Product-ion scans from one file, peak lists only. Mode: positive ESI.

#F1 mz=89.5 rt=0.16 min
strong (>30%): 80.5 83.0 89.5
medium (5-30%): 51.5 63.6 69.0 72.6 74.2 78.0 78.1 79.2 79.2 81.3 84.4 86.0 86.1 86.1 86.1 86.5

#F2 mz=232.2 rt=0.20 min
strong (>30%): 85.0 173.1 232.2
medium (5-30%): 189.1 201.4
weak (<5%): 52.0 71.0 80.5 80.5 80.5 81.3 86.1 86.1 86.1 86.1 86.1 115.1 136.8 144.1 154.6 163.8 165.5 169.9 178.8 184.9 189.0 189.1 189.2 193.6 193.7 193.7 201.3 201.3 201.4 204.3 225.2

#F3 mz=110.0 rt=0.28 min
strong (>30%): 83.0 89.5
medium (5-30%): 69.0 78.0 98.5
weak (<5%): 80.5 86.1 86.1

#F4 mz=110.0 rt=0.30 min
strong (>30%): 89.5
medium (5-30%): 69.0 78.0 83.0 98.5

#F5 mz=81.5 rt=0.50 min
strong (>30%): 61.0
medium (5-30%): 58.1 58.6 67.3 70.0 73.5 76.0 81.5
weak (<5%): 52.3 57.9 61.3 63.6 63.8 64.0 64.2 67.5 69.0 71.5 72.8 73.5 75.1 77.5 77.9

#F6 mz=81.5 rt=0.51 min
strong (>30%): 61.0
medium (5-30%): 51.5 58.1 58.6 61.3 70.0 70.0 73.5 79.2 81.5
weak (<5%): 50.6 51.4 56.8 58.1 63.6 69.4

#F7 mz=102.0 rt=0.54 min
strong (>30%): 61.0 81.5
medium (5-30%): 70.0 80.5 86.1 86.1 90.5
weak (<5%): 50.0 51.5 53.8 61.3 64.9 66.6 75.0 75.0 79.2 81.3 82.2 82.2 82.5 85.6 86.1 86.1 86.1 90.9 93.5 97.8

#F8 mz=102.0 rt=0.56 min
strong (>30%): 61.0 81.5
medium (5-30%): 70.0 80.5 80.5 86.1 90.5
weak (<5%): 52.0 53.3 56.1 61.3 64.2 70.6 74.2 74.5 75.7 76.0 78.1 81.0 85.7 86.0 86.1 86.1 86.5 98.2

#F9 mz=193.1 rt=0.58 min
strong (>30%): 162.1 189.1 193.1
medium (5-30%): 71.5 80.5 80.5 80.5 86.1 86.1 86.1 134.1 146.1 165.5 169.9 175.1 176.5 189.2
weak (<5%): 58.6 61.3 73.1 73.5 75.7 80.0 80.5 81.0 86.1 86.5 99.3 115.1 118.1 135.1 136.8 160.8 188.9 189.0 189.0

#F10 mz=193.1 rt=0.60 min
strong (>30%): 80.5 162.1 189.1 189.1 189.2
medium (5-30%): 61.3 67.3 74.2 80.5 86.0 86.1 86.1 86.1 97.8 106.8 115.1 115.1 118.1 134.1 135.1 136.8 164.0 165.5 169.9 173.9 175.1 176.5 176.5 176.5 189.0 189.1 189.2 189.2 189.2 189.3 193.1

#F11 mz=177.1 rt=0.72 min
strong (>30%): 177.1
medium (5-30%): 80.5 86.1 86.1 86.1 165.5 169.9 173.9
weak (<5%): 50.0 51.1 51.5 53.0 53.8 56.3 61.3 64.9 70.6 75.3 76.0 79.2 80.5 80.5 82.2 85.7 86.0 86.1 86.1 107.3 115.1 115.1 115.1 135.1 146.1 160.8 163.8 170.1

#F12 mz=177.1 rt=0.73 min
strong (>30%): 80.5 80.5 86.1 86.1 169.9 177.1
medium (5-30%): 51.5 53.8 55.0 56.1 61.3 67.4 80.5 80.5 84.4 85.0 86.1 86.1 89.5 91.9 105.9 114.9 124.6 135.2 138.3 146.1 163.8 165.5 165.5

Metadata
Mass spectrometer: LTQ Orbitrap Discovery (Thermo Scientific)
Study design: Reference compound standards were analysed by LC-MS or flow injection in positive ion mode to build a library for annotating the human adult urinary metabolome.
Sample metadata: material: standard: -Butyryl_carnitine; run type: standard
Title: MetaboLights MTBLS20 - GNPS Annotation of the human adult urinary metabolome and metabolite identification using ultra high performance liquid chromatography coupled to a LTQ-Orbitrap mass spectrometer
Keywords: Homo sapiens
Repository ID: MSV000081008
